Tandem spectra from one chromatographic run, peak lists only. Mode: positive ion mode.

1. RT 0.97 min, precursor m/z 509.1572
281.0794: 1.000
251.0688: 0.458
299.0902: 0.184
282.0801: 0.162
252.0712: 0.090
225.0735: 0.066
269.0783: 0.064
185.0444: 0.051
300.0964: 0.049
283.0836: 0.036

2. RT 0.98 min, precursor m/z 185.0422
185.0428: 1.000
141.9577: 0.118
179.0485: 0.106
170.0455: 0.080
142.0444: 0.067
99.0266: 0.065
152.0331: 0.064
144.0081: 0.059
128.9519: 0.056
119.0481: 0.051
128.0644: 0.051
173.0516: 0.050
156.8893: 0.048
161.0354: 0.048
118.0660: 0.047
171.9602: 0.045
84.9587: 0.044
115.9532: 0.044
121.1023: 0.039
141.9793: 0.039
130.1243: 0.038
113.9605: 0.036
178.9726: 0.032
117.9794: 0.026
152.0835: 0.026
159.9658: 0.024

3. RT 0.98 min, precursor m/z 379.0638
379.0657: 1.000
233.0270: 0.610
313.1445: 0.334
147.0457: 0.243
271.0967: 0.204
314.1442: 0.155
361.0445: 0.101
257.0847: 0.094
220.1221: 0.085
122.0986: 0.077
169.0249: 0.076
215.0204: 0.075
155.0310: 0.069
148.0463: 0.065
215.0429: 0.062
371.1040: 0.061
229.0465: 0.058
151.0401: 0.057
213.0559: 0.057
377.1435: 0.054
234.0391: 0.053
187.0351: 0.052
185.1143: 0.051
258.0782: 0.051
107.0473: 0.047
120.0529: 0.045
307.1226: 0.045
160.0538: 0.044

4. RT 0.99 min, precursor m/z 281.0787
281.0797: 1.000
234.0784: 0.038
259.1073: 0.037
162.0407: 0.035
149.0628: 0.032
95.0621: 0.031
141.0516: 0.031
173.1005: 0.031
236.0332: 0.031
127.0361: 0.030
151.1054: 0.030
137.0244: 0.029
217.0129: 0.029
117.0730: 0.028
160.0002: 0.027
245.0932: 0.027
202.0394: 0.026
236.0910: 0.026
218.0835: 0.025
241.0629: 0.025
279.1617: 0.025
85.0646: 0.024
119.0459: 0.024
120.0828: 0.024
192.1344: 0.022
272.0685: 0.022
155.0866: 0.021
198.0381: 0.021

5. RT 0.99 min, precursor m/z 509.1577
281.0782: 1.000
251.0698: 0.680
282.0821: 0.184
299.0896: 0.165
283.0877: 0.068
269.0798: 0.057
252.0753: 0.056
225.0790: 0.053
185.0420: 0.043
345.2414: 0.033
260.0992: 0.032
349.1368: 0.032

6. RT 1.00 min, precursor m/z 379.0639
379.0663: 1.000
233.0264: 0.495
377.1426: 0.297
313.1437: 0.289
147.0452: 0.165
257.0852: 0.089
234.0338: 0.087
361.0595: 0.074
215.0060: 0.057
229.0889: 0.057
259.0977: 0.055
314.1397: 0.054
220.1181: 0.051
193.0052: 0.045
119.0461: 0.044
169.0248: 0.044
271.0963: 0.042
337.0677: 0.041
362.2481: 0.039
240.0337: 0.039
234.0671: 0.038
145.0498: 0.035
151.0260: 0.033
255.1016: 0.033
119.0819: 0.032
265.0865: 0.032
168.0594: 0.032
201.0886: 0.032

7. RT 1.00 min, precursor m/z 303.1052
259.0962: 1.000
290.0794: 0.872
303.1046: 0.831
272.0739: 0.450
215.0747: 0.318
243.1001: 0.310
163.0374: 0.293
159.1154: 0.285
139.0439: 0.264
230.0901: 0.264
245.1173: 0.260
294.1113: 0.231
85.0293: 0.227
291.0773: 0.227
281.0782: 0.219
167.9783: 0.203
273.0567: 0.203
174.9665: 0.190
101.0720: 0.165
263.0656: 0.161
237.1188: 0.157
282.0657: 0.157
211.0747: 0.153
201.0523: 0.149
242.9766: 0.149
248.0375: 0.149
250.0605: 0.145
251.0798: 0.145

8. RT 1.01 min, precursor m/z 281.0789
281.0797: 1.000
272.0727: 0.038
273.0658: 0.036
151.0612: 0.031
249.0186: 0.031
221.0667: 0.026
258.0625: 0.024
265.0722: 0.024
229.0877: 0.023
148.0460: 0.023
150.0808: 0.022
243.0750: 0.022
160.1260: 0.021
189.0911: 0.021
189.1669: 0.021
259.0575: 0.021
259.0862: 0.020
179.1109: 0.020
220.1306: 0.020
277.0750: 0.020
113.0597: 0.019
236.0888: 0.019
263.1197: 0.019
279.0502: 0.019
263.2268: 0.018
270.0941: 0.018
274.0690: 0.018
116.0703: 0.018

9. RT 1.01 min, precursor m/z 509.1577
281.0798: 1.000
251.0693: 0.533
282.0835: 0.178
299.0894: 0.164
269.0800: 0.089
252.0714: 0.082
345.2421: 0.074
185.0417: 0.054
300.0993: 0.041
265.0828: 0.038
283.0866: 0.035
225.0794: 0.031

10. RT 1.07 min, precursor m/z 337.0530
337.0546: 1.000
277.1402: 0.108
176.0700: 0.081
148.0456: 0.070
99.1264: 0.067
147.0510: 0.061
220.0210: 0.061
142.9992: 0.057
165.0765: 0.056
158.9927: 0.055
316.0577: 0.055
259.1001: 0.052
83.0494: 0.050
222.0289: 0.050
287.0813: 0.050
98.9780: 0.049
235.0328: 0.049
260.1145: 0.048
271.0533: 0.048
301.0230: 0.048
322.0626: 0.048
331.0313: 0.048
176.0938: 0.046
261.0701: 0.046
271.1259: 0.046
138.0498: 0.045
184.0863: 0.045
81.0710: 0.044

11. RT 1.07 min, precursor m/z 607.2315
349.1418: 1.000
350.1437: 0.351
379.0638: 0.167
346.2444: 0.109
205.0984: 0.088
351.1532: 0.072
259.0992: 0.068
289.0899: 0.061
121.0314: 0.051
147.0431: 0.046
244.1796: 0.046
125.0566: 0.046
345.2470: 0.039
188.0761: 0.038
299.0917: 0.035
313.1401: 0.034
151.0363: 0.033
380.0725: 0.033
233.0271: 0.032
347.1279: 0.032
281.0811: 0.031
381.0728: 0.031

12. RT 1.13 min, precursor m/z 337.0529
337.0545: 1.000
147.0442: 0.191
155.0709: 0.056
176.0727: 0.042
119.0507: 0.041
122.0263: 0.040
315.1119: 0.038
163.1494: 0.037
205.1021: 0.025
319.1434: 0.025
118.0665: 0.022
116.0689: 0.022
185.0818: 0.022
315.0356: 0.022
91.0511: 0.021
321.1424: 0.021
221.1837: 0.020
228.2693: 0.020
229.0842: 0.020
319.0650: 0.019
177.0952: 0.018
241.0520: 0.018
232.1113: 0.018
266.0874: 0.017
296.1073: 0.017
144.0450: 0.017
156.0669: 0.017
173.0685: 0.017

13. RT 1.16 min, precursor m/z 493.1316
493.1342: 1.000
265.0860: 0.339
188.0704: 0.141
205.0996: 0.140
267.0971: 0.132
229.0891: 0.101
266.0915: 0.082
189.0742: 0.053
267.0508: 0.047
259.0941: 0.047
119.0446: 0.045
175.0058: 0.042
317.1530: 0.041
285.1068: 0.039
181.0685: 0.037
213.0503: 0.036
147.0383: 0.033
417.0816: 0.033
229.0595: 0.031
230.0836: 0.031
490.1803: 0.031
160.9928: 0.031
251.0709: 0.031
234.1110: 0.030
246.1164: 0.030
262.1331: 0.029
269.0760: 0.029
348.0734: 0.029

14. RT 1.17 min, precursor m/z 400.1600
147.0451: 1.000
229.0896: 0.565
268.0800: 0.565
177.0544: 0.560
230.1033: 0.491
398.1935: 0.483
239.0860: 0.457
154.0490: 0.379
234.0781: 0.371
248.1126: 0.340
313.0624: 0.340
236.1152: 0.306
335.1256: 0.293
213.0466: 0.289
290.0762: 0.289
85.0294: 0.267
140.0309: 0.263
235.1161: 0.254
176.0658: 0.250
121.0599: 0.246
205.0972: 0.246
152.1124: 0.241
201.0463: 0.241
333.0452: 0.228
235.0317: 0.220
356.1679: 0.220
225.0814: 0.216
397.1111: 0.211

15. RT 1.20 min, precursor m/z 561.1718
188.0707: 1.000
205.0978: 0.729
146.0593: 0.180
206.0998: 0.155
189.0749: 0.096
207.0642: 0.059
144.0807: 0.056
147.0433: 0.052
159.0909: 0.045
170.0594: 0.036
118.0635: 0.033

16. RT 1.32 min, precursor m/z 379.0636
379.0653: 1.000
233.0270: 0.563
147.0441: 0.285
218.0824: 0.145
362.2571: 0.136
169.0271: 0.118
215.0152: 0.109
360.2386: 0.094
313.1432: 0.078
342.2281: 0.060
361.0499: 0.059
234.0328: 0.050
271.0949: 0.043
119.0500: 0.043
364.2632: 0.035
314.1391: 0.035
174.0892: 0.035
377.0959: 0.034
257.0849: 0.033
86.0592: 0.032
360.1670: 0.032
173.0804: 0.030
148.0482: 0.029
91.0552: 0.028
187.0261: 0.027
133.0998: 0.026
181.0887: 0.026
123.0539: 0.025

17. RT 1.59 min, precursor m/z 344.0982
134.0603: 1.000
344.1019: 0.125
135.0627: 0.104
326.0884: 0.037

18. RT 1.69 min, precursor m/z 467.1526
467.1533: 1.000
323.1077: 0.067
321.0968: 0.056
289.0543: 0.051
465.1472: 0.050
85.0282: 0.036
252.0826: 0.030
151.0397: 0.027
127.0369: 0.026
121.0637: 0.025
253.0931: 0.025
218.0810: 0.025
218.1186: 0.025
229.0883: 0.024
129.0541: 0.023
177.0547: 0.023
181.0477: 0.023
203.1785: 0.022
147.0668: 0.021
163.0730: 0.021
228.0284: 0.020
240.0872: 0.020
465.2025: 0.020
249.1066: 0.019
290.0584: 0.019
161.0533: 0.019
119.0476: 0.018
324.1152: 0.017

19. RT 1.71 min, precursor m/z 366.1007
175.0392: 1.000
245.0821: 0.679
217.0863: 0.125
176.0440: 0.104
366.0997: 0.093
203.0720: 0.088
246.0860: 0.076
147.0439: 0.059
364.2698: 0.054
227.0716: 0.051
346.2674: 0.035

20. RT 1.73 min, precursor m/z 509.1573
281.0790: 1.000
229.0867: 0.860
251.0693: 0.495
299.0894: 0.258
282.0831: 0.211
391.1382: 0.169
175.0392: 0.160
230.0879: 0.146
259.0985: 0.139
252.0739: 0.118
269.0803: 0.096
207.0665: 0.088
259.0440: 0.083
260.1034: 0.072
507.2064: 0.063
189.0550: 0.063
187.0383: 0.051
159.0439: 0.049
201.0570: 0.048
147.0442: 0.045
489.1670: 0.040
243.0291: 0.038
315.1350: 0.036
265.1025: 0.036
265.0832: 0.033
232.1030: 0.032
229.0507: 0.031
316.1389: 0.031

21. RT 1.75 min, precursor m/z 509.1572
281.0796: 1.000
229.0853: 0.843
251.0692: 0.457
175.0400: 0.192
259.0987: 0.187
282.0827: 0.145
299.0925: 0.142
259.0422: 0.128
230.0882: 0.119
391.1343: 0.102
187.0390: 0.097
260.0981: 0.087
269.0792: 0.087
348.0938: 0.081
207.0666: 0.071
252.0722: 0.064
177.0524: 0.059
251.1306: 0.059
249.1075: 0.056
506.1912: 0.042
507.2247: 0.041
300.0927: 0.039
169.0634: 0.038
208.0681: 0.037
315.1336: 0.037
147.0448: 0.036
229.0455: 0.036
131.0480: 0.035

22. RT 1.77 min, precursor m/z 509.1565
281.0797: 1.000
229.0857: 0.840
251.0685: 0.396
299.0892: 0.291
282.0808: 0.224
175.0370: 0.182
269.0836: 0.131
259.0982: 0.089
230.0866: 0.077
252.0699: 0.075
300.0838: 0.055
187.0405: 0.051
177.0549: 0.051
201.0537: 0.049
507.1820: 0.049
251.1220: 0.046
283.0851: 0.040
252.0979: 0.037
189.0590: 0.037
127.0370: 0.034
392.1487: 0.034
128.0636: 0.033
223.0624: 0.033
348.0911: 0.033
467.1906: 0.033
215.0990: 0.031
208.0920: 0.031

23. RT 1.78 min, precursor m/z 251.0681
206.0810: 1.000
120.0807: 0.389
251.0681: 0.239
188.0721: 0.104
234.0759: 0.072
207.0845: 0.069
146.0588: 0.065
121.0847: 0.033

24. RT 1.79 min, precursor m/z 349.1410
349.1372: 1.000
144.0823: 0.062
123.0551: 0.060
305.0965: 0.059
134.0582: 0.055
291.1033: 0.053
347.1134: 0.053
327.0823: 0.050
189.0530: 0.047
120.0787: 0.045
202.1233: 0.045
312.1152: 0.045
267.1169: 0.044
168.0767: 0.043
187.1132: 0.043
209.1131: 0.043
265.0233: 0.043
218.1196: 0.042
313.1090: 0.042
259.1073: 0.041
274.0338: 0.041
209.0666: 0.040
222.0806: 0.040
125.0268: 0.039
214.0510: 0.039
304.0650: 0.039
105.0354: 0.038
138.0572: 0.038

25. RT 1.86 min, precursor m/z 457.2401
457.2401: 1.000
229.0867: 0.537
209.0444: 0.369
193.0463: 0.177
230.0887: 0.134
203.0535: 0.119
455.2270: 0.074
147.0430: 0.072
194.0203: 0.068
177.0565: 0.066
161.1327: 0.065
263.0938: 0.046
315.1322: 0.042
178.0598: 0.041
210.0490: 0.040
121.0983: 0.036
437.1694: 0.033
225.0737: 0.032
277.1115: 0.031
214.0614: 0.031
215.0671: 0.028
131.0508: 0.027
134.0390: 0.026
116.0640: 0.026
293.1104: 0.026
213.1332: 0.025
322.0883: 0.025
335.1586: 0.025

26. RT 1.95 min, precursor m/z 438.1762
276.1234: 1.000
438.1784: 0.979
204.0658: 0.417
258.1143: 0.406
188.0384: 0.312
193.0486: 0.158
277.1254: 0.154
436.1586: 0.143
170.0270: 0.123
314.0687: 0.118
226.0852: 0.091
85.0299: 0.089
228.0638: 0.089
436.1212: 0.065
205.0674: 0.062
145.1001: 0.061
229.0814: 0.056
193.0855: 0.055
218.0842: 0.054
415.1093: 0.048
105.0159: 0.047
259.1089: 0.045
147.1159: 0.043
332.0809: 0.041
177.0531: 0.040
274.1067: 0.040
135.0625: 0.037
189.0425: 0.036

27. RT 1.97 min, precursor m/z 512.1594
229.0865: 1.000
230.0886: 0.135
281.0795: 0.125
391.1406: 0.099
175.0383: 0.083
251.0690: 0.080
282.0819: 0.053
187.0389: 0.049
299.0922: 0.042
259.0959: 0.042
159.0435: 0.036

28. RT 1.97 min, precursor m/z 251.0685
206.0808: 1.000
120.0805: 0.539
251.0687: 0.501
188.0702: 0.334
146.0590: 0.213
118.0618: 0.123
205.0827: 0.119
234.0809: 0.109
192.0671: 0.104
207.0805: 0.090
113.0586: 0.080
235.1700: 0.072
147.0450: 0.069
158.9952: 0.068
147.1153: 0.066
193.0820: 0.066
203.0730: 0.066
177.0117: 0.064
129.0708: 0.062
122.0948: 0.061
163.0797: 0.061
88.0369: 0.060
171.0784: 0.058
224.0503: 0.054
179.0638: 0.053
163.0408: 0.051
173.0986: 0.051
185.0175: 0.051

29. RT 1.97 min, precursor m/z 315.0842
315.0871: 1.000
144.1000: 0.316
185.1339: 0.277
84.9572: 0.159
313.1388: 0.159
151.0336: 0.150
201.0884: 0.144
227.0349: 0.142
203.1399: 0.139
149.0546: 0.135
229.0591: 0.135
267.0758: 0.126
158.0623: 0.124
207.0774: 0.122
132.0980: 0.118
291.0533: 0.118
313.0826: 0.115
313.2249: 0.113
129.0948: 0.111
105.0304: 0.105
279.1021: 0.102
295.1871: 0.102
163.0800: 0.100
145.0579: 0.098
86.0971: 0.096
270.7777: 0.096
161.0349: 0.094
231.0338: 0.091

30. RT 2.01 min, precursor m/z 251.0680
251.0682: 1.000
206.0796: 0.124
120.0791: 0.100
149.1351: 0.093
195.0799: 0.090
235.1717: 0.075
233.0794: 0.074
233.1144: 0.074
158.9927: 0.066
119.0906: 0.061
217.1528: 0.061
217.0618: 0.058
209.0155: 0.056
83.0477: 0.053
192.0352: 0.051
196.0945: 0.049
123.0836: 0.048
151.0742: 0.048
163.0725: 0.048
175.1115: 0.046
177.0529: 0.046
150.9727: 0.044
148.0368: 0.043
157.0989: 0.043
191.1059: 0.043
187.0708: 0.042
233.1519: 0.041
117.0580: 0.039

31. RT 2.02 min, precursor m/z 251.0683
251.0694: 1.000
206.0796: 0.193
176.1111: 0.170
176.0020: 0.161
193.0555: 0.141
198.1020: 0.129
110.0732: 0.126
126.1006: 0.121
134.0365: 0.121
147.1187: 0.121
234.1165: 0.118
149.1313: 0.115
175.1473: 0.112
198.0782: 0.112
207.0905: 0.106
179.0578: 0.098
132.1004: 0.095
157.0958: 0.095
160.1206: 0.095
180.0486: 0.095
192.0618: 0.095
217.0520: 0.092
117.0715: 0.089
159.0798: 0.089
180.2069: 0.089
206.1281: 0.089
172.0803: 0.086
193.0860: 0.086

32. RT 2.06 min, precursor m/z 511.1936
281.0792: 1.000
511.1960: 0.718
229.0864: 0.524
251.0687: 0.473
242.1179: 0.232
299.0917: 0.213
508.1790: 0.187
269.0796: 0.142
282.0801: 0.132
207.0645: 0.091
467.2034: 0.084
243.1190: 0.078
260.1273: 0.077
188.0721: 0.070
397.1627: 0.069
493.1835: 0.069
187.0395: 0.065
207.1029: 0.064
189.0539: 0.062
252.0713: 0.061
234.1165: 0.057
509.1704: 0.057
175.0385: 0.056
212.0733: 0.053
131.0475: 0.053
261.1332: 0.052
191.0737: 0.051
232.0969: 0.047

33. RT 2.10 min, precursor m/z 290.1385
290.1405: 1.000
218.0799: 0.310
272.1275: 0.209
251.0674: 0.202
188.0698: 0.177
160.0761: 0.074
162.0547: 0.073
242.0782: 0.065
219.0844: 0.058
229.0836: 0.055
275.0744: 0.043
190.0865: 0.038
252.0762: 0.035
131.0487: 0.034
254.1008: 0.031
206.0805: 0.029
273.1331: 0.029
211.0733: 0.025
243.0857: 0.025
227.0842: 0.024
189.0797: 0.023
203.0568: 0.022
159.0922: 0.021
170.0618: 0.020
228.0612: 0.020
143.0750: 0.019
201.1044: 0.018
117.0552: 0.017

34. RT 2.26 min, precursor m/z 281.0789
281.0759: 1.000
221.0450: 0.092
167.0703: 0.090
175.0727: 0.086
235.0950: 0.085
219.0686: 0.079
151.0386: 0.075
176.0448: 0.073
93.0705: 0.072
127.0517: 0.067
264.0965: 0.066
98.9758: 0.064
111.1210: 0.064
163.0765: 0.064
147.0775: 0.063
174.9659: 0.063
265.1482: 0.062
263.0527: 0.059
263.0912: 0.057
229.0932: 0.054
234.0711: 0.053
204.0748: 0.052
149.0620: 0.050
123.0428: 0.049
170.0794: 0.049
95.9960: 0.047
158.9951: 0.047
159.0743: 0.047

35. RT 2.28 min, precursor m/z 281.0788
281.0798: 1.000
147.0438: 0.259
279.1972: 0.187
147.1182: 0.159
230.0602: 0.153
177.0086: 0.145
207.0260: 0.134
91.0672: 0.130
245.0777: 0.128
179.0717: 0.104
209.0286: 0.096
235.0759: 0.096
103.8509: 0.094
167.0858: 0.094
185.0101: 0.092
263.0899: 0.090
94.0757: 0.088
184.1339: 0.088
110.1076: 0.086
115.0506: 0.086
117.0542: 0.081
120.0439: 0.081
146.0370: 0.081
159.0788: 0.081
162.1028: 0.081
272.1118: 0.081
203.0714: 0.079
162.1370: 0.077

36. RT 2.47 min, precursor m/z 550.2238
203.0708: 1.000
224.1068: 0.660
207.0664: 0.463
272.1286: 0.404
175.0384: 0.374
245.0802: 0.279
242.1153: 0.267
205.0494: 0.263
393.1475: 0.255
423.1231: 0.222
225.1113: 0.186
179.0483: 0.173
105.0338: 0.172
242.0822: 0.157
243.1199: 0.156
511.1895: 0.148
204.0726: 0.143
177.0517: 0.141
240.1004: 0.140
213.0927: 0.114
477.1270: 0.105
512.2033: 0.103
229.0873: 0.099
219.1750: 0.096
320.0949: 0.091
233.0510: 0.086
197.0853: 0.082
179.0756: 0.078

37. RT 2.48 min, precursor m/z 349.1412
349.1400: 1.000
173.0965: 0.070
187.0714: 0.057
330.1224: 0.056
146.0612: 0.053
207.0636: 0.050
285.0746: 0.049
201.0898: 0.046
330.2631: 0.044
119.0815: 0.044
201.0533: 0.039
176.0773: 0.037
120.0825: 0.037
243.0639: 0.037
162.0716: 0.036
167.0863: 0.036
134.0600: 0.035
288.1047: 0.034
331.1358: 0.034
122.0560: 0.033
170.1004: 0.033
203.0376: 0.033
238.0465: 0.033
128.0695: 0.032
151.0532: 0.032
179.0661: 0.031
294.2348: 0.031
300.0519: 0.031

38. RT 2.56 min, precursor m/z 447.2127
134.0600: 1.000
447.2148: 0.961
152.1064: 0.283
135.0634: 0.120
121.0646: 0.110
296.1118: 0.069
152.0699: 0.048
267.0999: 0.039
137.0625: 0.037
387.1332: 0.034
136.0654: 0.032

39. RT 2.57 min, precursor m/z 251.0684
251.0694: 1.000
205.0869: 0.190
131.0461: 0.150
229.1074: 0.141
98.9757: 0.113
217.1605: 0.111
229.0840: 0.098
161.0929: 0.096
201.0956: 0.096
173.0667: 0.091
114.9495: 0.087
121.0276: 0.085
235.1132: 0.083
230.0472: 0.078
123.0854: 0.076
195.0707: 0.074
228.0412: 0.074
249.0574: 0.074
147.1225: 0.070
215.0679: 0.070
211.0982: 0.068
162.0734: 0.065
178.0736: 0.065
81.0338: 0.063
127.0555: 0.063
159.0813: 0.063
205.0395: 0.063
123.1178: 0.061

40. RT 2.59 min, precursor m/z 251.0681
251.0690: 1.000
189.0557: 0.194
195.0639: 0.122
233.0755: 0.107
124.9877: 0.090
133.0697: 0.088
128.0425: 0.076
141.0734: 0.070
205.0837: 0.067
189.1752: 0.064
176.0089: 0.058
142.0770: 0.057
137.1147: 0.056
95.0829: 0.054
172.0061: 0.054
174.1322: 0.054
199.0721: 0.054
219.0125: 0.053
220.0521: 0.053
192.9976: 0.051
217.1047: 0.050
119.0497: 0.048
181.0542: 0.048
189.0815: 0.048
235.1644: 0.048
216.9922: 0.046
145.0478: 0.043
195.0365: 0.043

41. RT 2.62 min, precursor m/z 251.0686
251.0687: 1.000
189.0559: 0.604
235.0644: 0.271
216.0642: 0.136
199.0702: 0.124
137.0948: 0.103
242.1127: 0.087
200.0707: 0.082
249.0632: 0.081
233.0805: 0.075
197.0637: 0.067
162.1442: 0.066
123.0476: 0.061
205.1595: 0.061
189.0285: 0.060
181.0892: 0.058
142.0898: 0.055
149.0474: 0.055
233.1592: 0.054
93.0725: 0.052
127.0564: 0.052
191.1513: 0.052
195.0637: 0.052
205.0703: 0.052
217.0449: 0.052
105.0360: 0.051
111.0041: 0.051
174.0984: 0.051

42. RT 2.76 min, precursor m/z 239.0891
239.0886: 1.000
105.0336: 0.586
203.0663: 0.042
149.0512: 0.036
222.0894: 0.034
203.1767: 0.030
119.0829: 0.027
181.0795: 0.025
77.0384: 0.025
186.0045: 0.023
123.1100: 0.021
106.0331: 0.020
133.0881: 0.020
219.0367: 0.020
155.9046: 0.020
179.0692: 0.020
217.0580: 0.019
178.0930: 0.018
220.1793: 0.018

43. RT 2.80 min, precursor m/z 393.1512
272.1286: 1.000
375.1383: 0.986
231.1005: 0.876
175.0388: 0.845
273.1315: 0.255
376.1444: 0.219
202.0870: 0.184
240.1017: 0.171
244.1329: 0.144
391.0750: 0.090
239.0952: 0.085
172.0775: 0.085
393.1510: 0.083
176.0441: 0.079
254.1190: 0.079
232.1062: 0.073
255.1237: 0.071
203.0918: 0.063
255.1042: 0.059
196.0722: 0.057
233.1683: 0.053
189.0912: 0.043
391.1597: 0.043
199.0771: 0.042
116.0714: 0.041
180.1052: 0.041
188.0414: 0.041
155.0849: 0.041

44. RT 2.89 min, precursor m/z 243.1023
243.1030: 1.000
189.0557: 0.643
131.0483: 0.334
201.0574: 0.156
159.0421: 0.135
190.0617: 0.127
175.0379: 0.123
213.0547: 0.113
173.0623: 0.078
129.0678: 0.070
115.0542: 0.067
105.0358: 0.054
181.0537: 0.053
199.0773: 0.052
228.0789: 0.050
229.0856: 0.048
134.0560: 0.047
227.0744: 0.046
149.0810: 0.043
210.0674: 0.042
215.0724: 0.039
211.0757: 0.037
130.0772: 0.036
176.0453: 0.035
105.0733: 0.034
232.0715: 0.034
203.0656: 0.032
187.1365: 0.031

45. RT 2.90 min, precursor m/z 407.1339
245.0804: 1.000
272.1275: 0.448
407.1338: 0.168
246.0842: 0.140
203.0692: 0.100
191.0345: 0.088
203.0316: 0.072
273.1341: 0.070
202.0875: 0.060
172.0779: 0.048
189.0582: 0.042
175.0393: 0.035
244.1322: 0.031
247.0833: 0.030

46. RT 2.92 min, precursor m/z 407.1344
245.0810: 1.000
272.1297: 0.305
246.0833: 0.128
407.1359: 0.120
405.1137: 0.117
203.0685: 0.099
191.0357: 0.066
273.1361: 0.054
177.0543: 0.053
229.0871: 0.051
121.0660: 0.045
243.0839: 0.040
85.0290: 0.038
233.0746: 0.037
295.1104: 0.037
201.0571: 0.037
172.0762: 0.033
211.0718: 0.032
352.9401: 0.032
391.1430: 0.032
201.0864: 0.032
239.0944: 0.032
231.1109: 0.031
202.0907: 0.030
287.1821: 0.030

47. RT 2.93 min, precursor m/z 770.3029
234.1124: 1.000
770.3021: 0.471
207.0658: 0.158
190.0848: 0.151
235.1157: 0.136
177.0533: 0.104
213.0907: 0.094
281.0766: 0.082
608.2474: 0.074
216.1017: 0.069
175.0402: 0.065
396.1625: 0.063
189.0766: 0.060
195.0774: 0.048
245.0814: 0.047
175.0645: 0.047
203.0660: 0.046
767.2648: 0.045
371.1068: 0.042
201.0579: 0.038
351.1087: 0.037
407.1410: 0.035
213.0582: 0.034
143.0844: 0.033
209.0769: 0.033
236.1187: 0.033
397.1619: 0.033
200.0403: 0.031

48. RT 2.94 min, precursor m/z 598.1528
273.0589: 1.000
580.1428: 0.667
451.1009: 0.385
581.1487: 0.210
274.0626: 0.165
207.0662: 0.143
177.0320: 0.142
258.0339: 0.131
306.0770: 0.107
505.1094: 0.101
243.1030: 0.082
231.0416: 0.079
452.1039: 0.074
598.1520: 0.065
189.0544: 0.061
582.1452: 0.061
305.0296: 0.058
179.0481: 0.054
230.0372: 0.053
348.0768: 0.043
275.0588: 0.040
453.0930: 0.038
214.0440: 0.032
187.0506: 0.031

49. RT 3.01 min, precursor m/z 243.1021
189.0544: 1.000
243.1008: 0.990
120.0810: 0.815
131.0484: 0.403
159.0418: 0.216
173.0603: 0.150
201.0509: 0.144
187.0416: 0.136
190.0610: 0.099
227.0724: 0.098
145.0659: 0.097
175.0403: 0.096
189.0253: 0.070
121.0839: 0.067
133.0662: 0.064
161.0615: 0.063
133.0269: 0.058
197.0573: 0.056
203.0722: 0.056
128.0590: 0.055
202.0535: 0.053
213.0532: 0.050
209.0939: 0.044
185.0979: 0.043
140.9806: 0.042
198.0691: 0.042
144.9802: 0.041
118.0626: 0.039

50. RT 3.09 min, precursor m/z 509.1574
281.0786: 1.000
251.0695: 0.923
299.0886: 0.405
207.0656: 0.329
259.0959: 0.244
175.0396: 0.241
269.0786: 0.164
282.0852: 0.159
245.0801: 0.126
300.0961: 0.114
283.0864: 0.114
507.2324: 0.112
369.1201: 0.107
265.0859: 0.105
185.1168: 0.103
283.0575: 0.097
189.0548: 0.095
280.1294: 0.091
208.0678: 0.089
252.0777: 0.086
247.0943: 0.086
475.2125: 0.084
507.1445: 0.078
191.0295: 0.073
86.0949: 0.072
270.0863: 0.072
145.0477: 0.067
507.1736: 0.067

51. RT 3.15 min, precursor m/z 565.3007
207.0673: 1.000
261.1122: 0.504
427.2445: 0.473
445.2611: 0.324
259.0977: 0.276
233.1306: 0.262
327.1616: 0.249
446.2708: 0.247
177.0519: 0.244
150.0905: 0.242
119.0498: 0.236
243.1021: 0.233
141.0890: 0.229
135.0451: 0.227
428.2520: 0.224
189.0536: 0.220
208.0665: 0.220
175.0391: 0.218
563.1724: 0.207
397.2459: 0.189
409.2327: 0.189
131.0479: 0.180
161.0952: 0.171
281.1828: 0.169
197.1228: 0.160
351.1116: 0.160
234.0751: 0.158
307.2020: 0.156

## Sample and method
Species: Citrus sinensis
MS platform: maXis 4G
Preparation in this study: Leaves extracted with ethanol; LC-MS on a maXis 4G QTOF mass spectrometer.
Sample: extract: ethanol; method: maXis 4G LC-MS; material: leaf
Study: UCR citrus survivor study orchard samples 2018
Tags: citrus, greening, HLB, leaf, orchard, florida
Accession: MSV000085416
